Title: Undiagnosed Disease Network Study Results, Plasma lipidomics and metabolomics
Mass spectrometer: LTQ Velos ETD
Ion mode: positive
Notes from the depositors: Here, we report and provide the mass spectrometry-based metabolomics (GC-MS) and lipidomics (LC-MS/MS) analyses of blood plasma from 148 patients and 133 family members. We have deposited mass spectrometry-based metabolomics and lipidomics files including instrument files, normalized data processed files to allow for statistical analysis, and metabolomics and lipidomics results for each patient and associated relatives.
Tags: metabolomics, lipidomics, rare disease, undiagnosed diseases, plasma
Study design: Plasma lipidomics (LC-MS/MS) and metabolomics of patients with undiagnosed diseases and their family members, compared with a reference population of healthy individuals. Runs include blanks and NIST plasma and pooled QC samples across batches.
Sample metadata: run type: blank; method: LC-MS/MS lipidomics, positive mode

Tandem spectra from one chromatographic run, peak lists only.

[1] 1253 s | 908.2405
#m/z (Th)|Int. (%)
149.0453|9
207.0328|3
223.0641|18
225.0436|13
266.9998|11
281.0518|31
285.0103|32
297.0832|3
299.0625|28
341.0189|31
355.0710|100
359.0293|28
371.1025|5
415.0363|3
429.0898|11

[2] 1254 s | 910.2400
#m/z (Th)|Int. (%)
149.0451|16
223.0639|28
225.0443|16
267.0000|13
281.0518|40
283.0493|13
285.0103|39
299.0623|38
301.0604|13
341.0182|31
342.0186|14
343.0163|19
355.0708|100
356.0714|45
357.0686|61
359.0291|32
360.0283|13
361.0269|16

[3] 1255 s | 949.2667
#m/z (Th)|Int. (%)
221.0813|3
573.4734|3
683.2252|2
757.1262|2
771.0760|6
789.7010|2
819.4307|2
845.1226|34
861.5327|2
875.9332|5
887.8183|3
888.6650|3
889.6846|4
891.6152|3
913.1271|4
930.7536|6
931.6749|17
933.1240|100

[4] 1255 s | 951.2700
#m/z (Th)|Int. (%)
463.3205|2
549.0425|5
604.3397|3
635.6122|3
707.5358|2
808.6851|3
831.0076|4
847.0156|17
857.6351|3
862.9937|3
864.0876|3
878.4987|3
891.6764|4
897.5983|2
915.4505|3
932.8709|6
933.6742|13
935.1434|100

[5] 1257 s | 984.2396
#m/z (Th)|Int. (%)
333.3013|13
355.1790|32
500.3732|13
507.1461|17
632.7287|18
698.4751|12
746.2774|12
797.4750|17
820.9365|16
826.1265|16
887.0413|22
896.2383|22
924.3822|19
933.2974|35
940.0056|14
949.2874|100
965.7411|32
966.7253|20

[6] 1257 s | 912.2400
#m/z (Th)|Int. (%)
223.0651|28
225.0464|21
281.0517|41
282.0531|20
283.0487|28
285.0104|31
286.0103|19
287.0072|22
299.0618|23
301.0596|23
341.0199|26
343.0166|40
355.0711|75
356.0722|67
357.0686|100
358.0688|32
359.0320|20
361.0278|31

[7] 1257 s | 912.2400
#m/z (Th)|Int. (%)
281.0714|34
282.1363|34
341.0475|35
343.0304|33
355.0998|52
356.1231|46
357.1058|66
371.0597|54
372.1271|52
373.0966|100
374.1042|34
431.1403|68
433.1985|38
445.0641|43
446.1567|46
447.1768|92
448.1996|60
449.1416|47

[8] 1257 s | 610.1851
#m/z (Th)|Int. (%)
147.0662|4
149.0455|19
167.0559|3
221.0853|34
225.0443|3
239.0958|12
267.0002|12
281.0521|22
283.2645|5
285.0107|32
299.0628|18
326.9671|3
344.9779|5
355.0714|100
400.9864|17
415.0384|10
418.9969|6

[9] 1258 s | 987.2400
#m/z (Th)|Int. (%)
225.2790|30
313.0782|21
601.8212|23
701.5911|29
801.5146|29
857.4615|35
871.4727|22
902.6276|24
906.1113|28
913.4185|44
927.7542|64
943.5060|28
951.6816|100
952.3418|45
960.9217|22
969.1194|82
969.8745|77
971.0938|23

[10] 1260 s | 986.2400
#m/z (Th)|Int. (%)
430.1061|40
431.1196|42
756.9266|35
782.8981|39
879.4649|35
880.6803|60
884.5529|36
909.8611|39
924.9794|49
926.1985|92
926.9825|59
935.2081|45
942.7133|45
951.5828|82
959.5384|46
967.9015|100
968.8770|61
969.6770|93

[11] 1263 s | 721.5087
#m/z (Th)|Int. (%)
463.3475|26
475.1061|16
477.3979|21
533.3320|18
547.3896|18
574.5650|23
575.6338|21
591.2997|43
633.3648|27
647.3389|16
661.0092|18
661.6100|54
663.6329|32
675.5437|19
677.4473|21
685.3190|18
694.6974|19
703.5464|100

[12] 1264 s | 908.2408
#m/z (Th)|Int. (%)
147.0659|3
149.0452|15
207.0331|6
223.0644|29
225.0432|17
267.0002|16
281.0518|43
283.2632|5
285.0103|38
297.0822|3
299.0626|34
341.0188|36
344.9767|3
355.0709|100
359.0295|30
408.3218|2
415.0331|3
429.0908|9

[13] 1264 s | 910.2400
#m/z (Th)|Int. (%)
149.0458|18
223.0640|25
225.0442|22
266.9995|13
281.0515|37
282.0525|11
283.0481|13
285.0096|31
286.0107|14
299.0616|30
300.0624|9
341.0178|22
342.0188|11
355.0710|100
356.0725|43
357.0684|52
359.0274|22
361.0284|15

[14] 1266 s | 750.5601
#m/z (Th)|Int. (%)
283.3154|9
445.3123|7
493.4918|7
506.4595|11
508.4294|6
620.4308|9
663.5348|100
664.8398|6
690.3646|10
691.2137|6
692.6352|15
706.8188|8
715.4077|10
723.6096|7
731.9881|15
732.7932|40
733.7635|34
742.4645|8

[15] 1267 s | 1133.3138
#m/z (Th)|Int. (%)
281.0844|31
283.0595|15
327.0326|19
341.0016|31
342.0095|17
343.0914|17
355.0167|100
356.1237|42
357.0219|31
429.1105|98
430.0677|64
431.0857|62
445.1381|17
503.1877|31
504.1304|25
505.1673|26
1097.0483|34
1099.3417|13

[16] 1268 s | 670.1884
#m/z (Th)|Int. (%)
147.0662|7
149.0455|32
167.0560|4
207.0332|7
221.0853|43
225.0439|29
239.0958|16
267.0000|8
281.0521|17
285.0107|21
299.0628|15
341.0193|100
355.0715|68
359.0297|91
400.9865|17
418.9972|6
429.0904|40
475.0049|8

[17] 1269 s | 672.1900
#m/z (Th)|Int. (%)
149.0454|59
221.0852|66
225.0438|50
239.0956|23
285.0104|24
341.0187|100
342.0191|57
343.0172|95
355.0711|54
356.0723|37
357.0692|63
359.0295|87
360.0299|51
361.0275|81
402.9841|20
429.0898|23
430.0910|19
431.0882|49

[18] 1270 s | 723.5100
#m/z (Th)|Int. (%)
379.2348|9
465.1409|9
507.3145|11
593.2148|20
607.4621|10
609.5430|9
623.5712|9
635.5781|15
649.4860|12
662.8595|20
663.5302|80
664.5509|100
665.5903|12
679.1739|10
704.8643|34
705.6104|96
706.6277|62
714.6686|18

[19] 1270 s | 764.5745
#m/z (Th)|Int. (%)
102.1278|100

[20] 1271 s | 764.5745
#m/z (Th)|Int. (%)
283.2256|22
578.4127|10
590.8539|10
592.3829|11
617.9976|10
634.3602|18
663.4144|14
676.5173|10
679.0146|20
703.5856|16
704.5410|24
706.5663|22
720.4830|17
728.4298|11
729.5385|30
745.6896|38
746.5948|100
747.4586|58

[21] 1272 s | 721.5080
#m/z (Th)|Int. (%)
383.2827|29
423.4850|34
435.1904|30
477.3479|34
509.1660|30
549.3110|41
574.5269|50
575.4641|34
591.3484|89
607.4365|35
661.6642|100
685.2427|45
691.6025|30
693.9999|30
694.7856|30
703.0463|51
703.6754|76
704.6192|100

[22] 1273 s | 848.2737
#m/z (Th)|Int. (%)
149.0453|11
207.0328|3
221.0857|3
223.0643|14
225.0437|10
266.9997|12
281.0520|29
285.0105|36
299.0627|22
324.9879|2
341.0190|36
355.0712|100
359.0296|33
371.1019|4
415.0399|3
429.0889|9

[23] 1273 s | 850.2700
#m/z (Th)|Int. (%)
149.0449|15
223.0645|21
225.0432|13
266.9994|17
281.0517|34
282.0520|13
285.0102|47
286.0112|14
287.0064|18
299.0623|22
341.0187|36
342.0196|17
343.0172|22
355.0709|100
356.0716|49
357.0686|65
359.0292|28
361.0279|20

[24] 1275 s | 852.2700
#m/z (Th)|Int. (%)
355.1339|28
356.0663|23
357.0396|59
358.0136|23
359.0473|22
371.0787|46
372.0859|41
373.1169|100
374.1278|41
429.0664|19
431.1063|35
445.0967|28
446.1239|34
447.1339|85
448.1262|41
449.0864|34
521.1401|19
523.1771|20

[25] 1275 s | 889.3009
#m/z (Th)|Int. (%)
497.2455|22
571.4550|27
603.5383|29
605.3157|23
701.5147|31
715.4468|31
757.2641|24
759.4706|54
769.5936|28
773.4638|21
815.7694|39
826.3340|28
828.8611|68
829.7132|30
853.5791|31
870.6376|100
871.5656|98
872.7035|23

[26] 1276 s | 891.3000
#m/z (Th)|Int. (%)
309.3473|20
591.5474|16
617.6974|15
619.6391|28
669.0832|39
687.2229|16
701.4046|15
729.2070|20
761.4550|18
803.1722|89
804.2065|38
830.7025|23
847.2564|27
858.9420|14
861.4169|15
872.7296|28
873.8918|100
874.8326|46

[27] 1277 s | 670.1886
#m/z (Th)|Int. (%)
147.0661|6
149.0453|31
167.0562|4
207.0330|6
221.0851|39
225.0437|27
239.0956|15
267.0001|8
281.0518|17
285.0104|20
299.0626|15
341.0190|100
355.0712|68
359.0294|87
400.9861|15
418.9965|5
429.0901|39
475.0050|7

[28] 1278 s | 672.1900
#m/z (Th)|Int. (%)
149.0453|58
221.0851|60
223.0814|19
225.0436|41
281.0514|21
285.0097|22
341.0186|86
342.0189|47
343.0170|100
355.0711|60
356.0720|31
357.0690|65
359.0293|75
360.0298|48
361.0268|89
429.0887|23
430.0900|19
431.0880|41

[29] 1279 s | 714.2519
#m/z (Th)|Int. (%)
207.0429|5
223.0051|3
237.0700|100
311.1177|16
355.0965|8
371.1091|14
385.0925|6
429.0369|2
441.3287|4
445.1030|7
459.1815|5
533.2286|3
551.5897|5
607.1862|3
697.5788|2

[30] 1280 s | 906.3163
#m/z (Th)|Int. (%)
101.0895|6
149.0453|20
189.9457|6
221.0859|21
223.0642|14
225.0436|12
281.0517|37
285.0106|39
299.0629|28
337.1442|6
341.0185|41
355.0714|100
359.0285|41
415.0371|11
503.0337|6
595.9370|6
729.9308|11
837.9790|7

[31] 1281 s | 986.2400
#m/z (Th)|Int. (%)
379.3273|29
395.1832|23
610.1022|24
628.4791|23
634.8586|35
677.5891|39
733.4150|32
796.5349|23
812.7272|25
840.9377|24
863.3813|35
901.4244|36
926.0169|46
941.0714|25
956.7846|30
968.0982|70
968.8233|82
969.9217|100

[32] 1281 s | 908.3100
#m/z (Th)|Int. (%)
281.0451|9
355.0742|51
356.0852|32
357.0886|33
371.1397|6
429.0778|10
430.1949|7
431.1226|12
445.1980|7
447.1354|8
503.0996|11
504.1536|12
505.1722|21
579.2769|13
815.7292|12
816.6005|27
817.3367|100
875.3506|6

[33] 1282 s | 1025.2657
#m/z (Th)|Int. (%)
595.1660|17
609.2485|25
723.7379|28
783.5624|22
802.9861|22
895.3058|21
921.2380|15
935.0178|16
936.9778|100
943.2242|23
964.6807|26
965.3157|22
967.3068|25
981.7894|22
989.8526|21
1006.8050|53
1007.7224|79
1009.1409|28

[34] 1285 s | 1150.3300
#m/z (Th)|Int. (%)
355.1214|8
356.1426|8
357.2253|5
359.2231|5
371.0669|9
429.4412|16
430.2545|9
431.2550|5
432.2754|5
445.1913|5
504.3023|5
505.2653|7
506.3903|7
507.2923|6
972.6829|7
1099.2751|8
1114.1884|10
1115.2764|100

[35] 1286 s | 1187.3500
#m/z (Th)|Int. (%)
479.3915|45
545.3660|61
579.5026|29
655.5466|25
669.4584|22
743.3121|100
840.6008|41
847.9810|22
866.4420|30
904.7910|17
965.1423|25
990.1487|23
1071.5841|25
1088.4722|39
1099.2306|62
1127.0630|22
1168.6694|27
1174.7068|37

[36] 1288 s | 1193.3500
#m/z (Th)|Int. (%)
305.2603|29
513.5252|31
649.7075|25
732.5428|22
763.9536|27
828.8019|34
947.7908|42
971.2575|100
1016.1118|22
1060.9268|40
1064.4131|60
1072.4187|40
1123.0869|60
1128.0776|68
1130.3613|36
1175.2222|44
1175.9613|56
1177.2659|64

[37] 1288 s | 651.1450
#m/z (Th)|Int. (%)
147.0661|20
149.0453|83
167.0558|12
207.0327|7
221.0850|100
225.0435|33
239.0956|34
266.9996|9
281.0518|19
285.0104|22
299.0623|14
341.0188|30
344.9778|3
355.0710|26
359.0291|26
400.9860|63
418.9967|20
475.0046|32

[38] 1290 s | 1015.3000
#m/z (Th)|Int. (%)
281.1836|12
282.1652|8
283.0847|7
355.1807|24
356.1390|16
357.2169|10
358.1778|8
429.2126|18
430.1748|24
431.2908|29
432.2688|14
503.2744|9
504.1848|26
505.1289|28
506.1756|23
965.0237|19
966.2822|100
980.4329|23

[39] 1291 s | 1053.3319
#m/z (Th)|Int. (%)
465.0944|6
621.5668|11
729.9316|7
741.6249|8
774.6808|6
808.8788|6
891.1313|37
925.1916|6
965.2537|100
990.8604|6
992.7534|8
995.8706|6
1009.8309|7
1017.2891|13
1019.5450|6
1030.2361|6
1035.0061|17
1035.9980|34

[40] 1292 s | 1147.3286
#m/z (Th)|Int. (%)
282.1819|24
326.3155|6
341.0508|16
355.1457|34
357.2509|8
361.0173|7
371.2863|26
429.0463|38
430.0243|26
431.2573|13
447.1531|10
503.9503|14
577.0526|5
891.4377|6
1111.2019|10
1112.0134|25
1113.1915|100
1113.8191|24

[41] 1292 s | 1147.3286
#m/z (Th)|Int. (%)
266.9162|7
269.0804|16
325.1621|15
355.1924|55
429.1010|87
430.0934|20
445.4265|16
503.2234|14
576.2998|6
652.1782|28
873.5118|10
879.4004|11
929.7852|8
1035.7007|8
1068.3688|15
1095.8661|16
1111.4539|50
1112.4336|100

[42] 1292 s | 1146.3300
#m/z (Th)|Int. (%)
341.1570|9
355.0675|73
358.9803|16
371.1722|41
401.0393|9
429.1404|100
445.1071|15
503.0568|26
519.1011|9
577.2359|19
593.2008|11
642.3574|17
904.9438|9
947.1324|10
1086.3125|16
1109.9414|25
1110.6617|68
1111.4802|64

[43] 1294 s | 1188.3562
#m/z (Th)|Int. (%)
401.0052|19
429.3091|74
528.1188|17
561.9174|29
754.4057|44
858.6991|46
886.5112|87
918.3853|34
932.5162|46
952.1848|28
1014.7947|28
1056.1078|37
1089.9961|37
1100.4557|30
1103.9401|37
1128.4935|97
1142.6652|100
1170.3574|22

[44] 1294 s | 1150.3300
#m/z (Th)|Int. (%)
283.2247|12
355.8427|22
356.9305|26
429.1373|31
503.8602|7
691.8256|30
693.3467|11
893.7062|8
946.5177|15
1005.8489|12
1016.5080|18
1056.0137|13
1065.3788|35
1112.8069|23
1114.1012|20
1115.3018|100
1132.7703|20
1144.9407|23

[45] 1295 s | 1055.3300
#m/z (Th)|Int. (%)
665.6436|20
669.8336|14
741.6386|13
743.8098|14
753.3669|27
797.5873|13
851.8507|9
855.2812|11
893.1903|17
965.0826|19
967.1616|100
971.1177|15
981.1412|9
994.9829|14
995.7717|14
1021.1407|27
1025.5212|10
1037.6750|22

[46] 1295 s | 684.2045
#m/z (Th)|Int. (%)
149.0456|36
207.0334|8
221.0856|52
225.0440|36
239.0960|18
267.0004|8
281.0523|20
285.0109|24
299.0631|16
341.0196|100
342.0198|20
355.0718|72
356.0728|16
359.0299|86
360.0302|18
400.9867|17
429.0907|43
430.0916|13

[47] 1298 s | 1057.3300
#m/z (Th)|Int. (%)
681.5151|40
755.5718|59
784.9140|34
789.4835|56
868.7702|32
893.1460|45
901.7905|61
911.5392|54
968.0429|34
969.1157|100
969.8900|46
997.1965|35
998.0985|58
1012.0313|36
1022.0322|62
1038.9741|60
1039.7899|82
1043.4341|33

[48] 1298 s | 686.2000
#m/z (Th)|Int. (%)
149.0455|62
221.0853|69
225.0440|50
239.0958|27
281.0522|23
285.0104|27
341.0193|100
342.0197|62
343.0173|95
355.0715|69
356.0723|43
357.0693|68
359.0298|91
360.0302|56
361.0277|83
429.0901|31
430.0913|27
431.0889|54

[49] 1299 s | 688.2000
#m/z (Th)|Int. (%)
149.0453|50
221.0850|52
223.0813|38
225.0440|34
341.0190|36
342.0190|42
343.0168|100
344.0167|48
345.0155|29
356.0718|38
357.0689|67
358.0690|33
359.0330|36
360.0300|41
361.0271|92
362.0274|46
363.0245|31
431.0887|39

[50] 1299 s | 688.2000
#m/z (Th)|Int. (%)
341.0240|3
342.0492|4
343.0479|11
344.0668|5
345.0203|5
355.0897|6
356.1262|9
357.1022|20
358.0871|10
359.0976|9
361.0144|3
429.1544|17
430.1844|35
431.1310|100
432.1213|65
433.1024|72
447.1689|3
670.9952|3

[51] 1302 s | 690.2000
#m/z (Th)|Int. (%)
342.9942|8
343.9746|7
344.9901|9
346.0379|3
356.1513|4
357.0948|13
358.0992|12
359.0416|15
360.0683|6
361.0280|4
429.1008|3
430.1152|11
431.1204|39
432.1142|58
433.0694|100
434.0684|51
435.0719|39
449.1309|3

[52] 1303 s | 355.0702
#m/z (Th)|Int. (%)
266.9962|100
268.8949|13
284.9598|40
339.1232|7

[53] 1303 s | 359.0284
#m/z (Th)|Int. (%)
228.2162|10
237.0839|8
247.1902|8
255.0735|9
268.9885|75
270.0998|47
271.0912|100
288.0526|15
289.0158|55
299.1583|15
300.0325|11
301.2600|11
313.2058|29
315.1617|19
330.2526|8
341.1950|59
342.2543|30
343.0962|14

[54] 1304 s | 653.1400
#m/z (Th)|Int. (%)
207.1531|25
221.0721|35
295.2060|41
297.3017|36
354.9998|27
357.1901|39
429.8506|43
431.0552|21
488.9879|29
491.2138|100
507.3424|20
515.5195|22
521.3441|29
523.3955|45
553.1868|16
565.1039|35
635.4835|41
636.4767|40

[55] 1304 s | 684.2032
#m/z (Th)|Int. (%)
147.0661|6
149.0453|32
207.0328|7
221.0850|45
223.0642|7
225.0435|32
239.0954|18
266.9997|7
281.0517|19
285.0103|20
299.0625|16
341.0187|100
355.0710|73
359.0292|89
400.9857|18
418.9965|6
429.0897|44
475.0045|8

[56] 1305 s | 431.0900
#m/z (Th)|Int. (%)
311.3160|4
341.0252|20
342.0203|29
342.9950|100
358.9993|5
360.0097|6
360.9996|21

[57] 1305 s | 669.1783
#m/z (Th)|Int. (%)
196.0175|2
283.2638|100
284.2671|13
311.2950|95
312.2984|22
506.5070|2

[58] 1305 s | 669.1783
#m/z (Th)|Int. (%)
283.2517|90
284.3037|20
311.3226|100
312.3262|13
321.1702|2
367.3462|2
425.3107|3
539.4663|3
609.4650|3
624.6450|3
650.7679|4
651.5121|5
652.5424|3

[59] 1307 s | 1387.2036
#m/z (Th)|Int. (%)
1115.1992|7
1147.1823|5
1161.1692|14
1175.0107|9
1234.1890|5
1235.2538|9
1248.6078|18
1249.3334|70
1263.2117|20
1264.4205|5
1265.3430|31
1280.5593|10
1281.2765|23
1323.2795|9
1337.1625|100
1353.1920|28
1354.2333|4
1355.3416|5

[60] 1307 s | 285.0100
#m/z (Th)|Int. (%)
123.1298|13
153.1042|7
154.1863|33
155.1269|15
165.1531|8
169.0597|7
197.2277|13
203.0055|10
211.1693|11
223.1951|11
225.2122|22
226.9748|20
239.3041|16
243.1923|34
249.2179|15
267.2897|100
268.1980|8
269.0473|79

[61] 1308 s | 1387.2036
#m/z (Th)|Int. (%)
1072.0640|5
1160.1610|20
1174.1782|18
1190.1437|6
1234.1731|15
1247.3584|22
1248.1963|100
1262.1816|33
1264.0295|41
1279.4249|11
1280.2212|21
1322.3740|17
1336.0759|96
1336.8241|7
1338.2108|7
1352.0431|52
1354.2756|7
1370.1637|7

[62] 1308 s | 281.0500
#m/z (Th)|Int. (%)
105.1017|5
139.1674|4
179.1223|8
181.2141|4
183.1918|4
193.1654|12
209.1513|7
217.2310|6
219.2076|5
221.1995|24
223.1296|11
235.2495|27
237.2233|8
239.1178|8
245.2407|24
253.2122|7
263.2250|100
264.2518|7

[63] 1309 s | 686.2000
#m/z (Th)|Int. (%)
149.0453|54
221.0848|65
223.0794|20
225.0436|42
239.0957|20
281.0524|18
285.0102|24
341.0187|87
342.0194|46
343.0163|100
355.0711|61
356.0717|32
357.0692|66
359.0293|75
360.0296|39
361.0275|80
429.0894|27
431.0879|52

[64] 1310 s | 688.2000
#m/z (Th)|Int. (%)
149.0452|47
221.0844|29
223.0814|36
341.0184|30
342.0191|34
343.0163|100
344.0167|39
345.0141|42
356.0713|30
357.0688|65
358.0687|32
359.0341|35
360.0294|36
361.0270|89
362.0274|29
363.0246|39
431.0891|33
433.0854|34

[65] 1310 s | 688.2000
#m/z (Th)|Int. (%)
223.1704|3
341.1598|4
342.1320|5
343.0867|12
344.0372|4
345.1500|7
355.1620|8
356.1307|11
357.1439|19
358.1960|10
359.1302|12
429.1693|15
430.1754|22
431.1693|99
432.1406|48
433.1492|100
447.2443|5
671.1551|4

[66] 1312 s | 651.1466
#m/z (Th)|Int. (%)
221.0711|14
311.3729|15
355.1962|14
366.4029|13
395.3924|17
407.2171|17
505.2885|19
520.3123|16
521.4411|18
563.1331|15
577.2830|22
591.1948|61
593.3624|16
607.3042|30
608.6718|19
615.5087|19
632.6248|100
633.5349|91

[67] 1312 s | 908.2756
#m/z (Th)|Int. (%)
149.0453|15
167.0558|3
207.0323|3
221.0848|4
223.0640|10
225.0434|11
267.0001|14
281.0516|31
283.2646|5
285.0102|42
299.0625|28
341.0186|38
344.9758|3
355.0709|100
359.0291|35
371.1054|3
415.0367|5
429.0898|8

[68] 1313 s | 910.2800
#m/z (Th)|Int. (%)
149.0454|20
223.0635|20
225.0448|14
266.9989|19
281.0518|35
282.0528|13
285.0099|40
287.0086|13
299.0626|32
341.0191|39
342.0184|12
343.0166|20
355.0712|100
356.0714|58
357.0688|53
359.0292|38
360.0298|17
361.0273|22

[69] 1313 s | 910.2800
#m/z (Th)|Int. (%)
269.0317|17
281.0090|25
341.0515|41
342.1313|16
342.9829|21
355.0979|100
356.1159|39
357.0651|53
371.0795|81
372.1295|45
373.0951|58
429.1015|55
430.1062|36
431.1852|60
445.1063|71
446.1157|47
447.1370|66
521.2534|28

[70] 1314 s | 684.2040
#m/z (Th)|Int. (%)
147.0660|7
149.0452|30
207.0329|8
221.0851|47
223.0642|7
225.0437|32
239.0955|16
266.9995|7
281.0518|20
285.0103|22
299.0625|15
341.0188|100
355.0710|75
359.0294|90
400.9860|19
418.9958|5
429.0897|45
475.0039|7

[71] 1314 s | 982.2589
#m/z (Th)|Int. (%)
149.0452|14
207.0361|3
223.0639|21
225.0434|16
266.9992|15
281.0517|33
283.2648|6
285.0103|39
299.0624|37
311.2942|4
341.0184|38
344.9795|3
355.0707|100
359.0294|36
415.0357|3
429.0898|10
693.9587|3
834.1553|3

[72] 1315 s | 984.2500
#m/z (Th)|Int. (%)
266.9893|29
281.0945|57
299.0926|30
341.0779|33
342.0807|19
355.0853|100
356.1901|44
357.1551|42
371.0888|76
372.1339|38
373.0841|46
429.1633|54
430.1424|23
431.1733|26
445.1512|76
446.1310|41
447.1120|50
521.2859|35

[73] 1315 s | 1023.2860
#m/z (Th)|Int. (%)
313.1584|38
424.9579|36
443.1730|37
549.0124|59
665.7100|40
800.8708|38
831.0162|39
887.0038|36
933.6393|41
935.4265|72
938.4965|41
963.4708|74
964.9300|44
979.3105|43
987.3541|84
988.3526|53
1005.0090|95
1005.8247|100

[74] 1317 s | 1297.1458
#m/z (Th)|Int. (%)
1160.9781|4
1174.2461|2
1175.1371|18
1208.2275|3
1249.0800|35
1262.4911|23
1263.1932|100
1265.0327|20
1281.0513|4
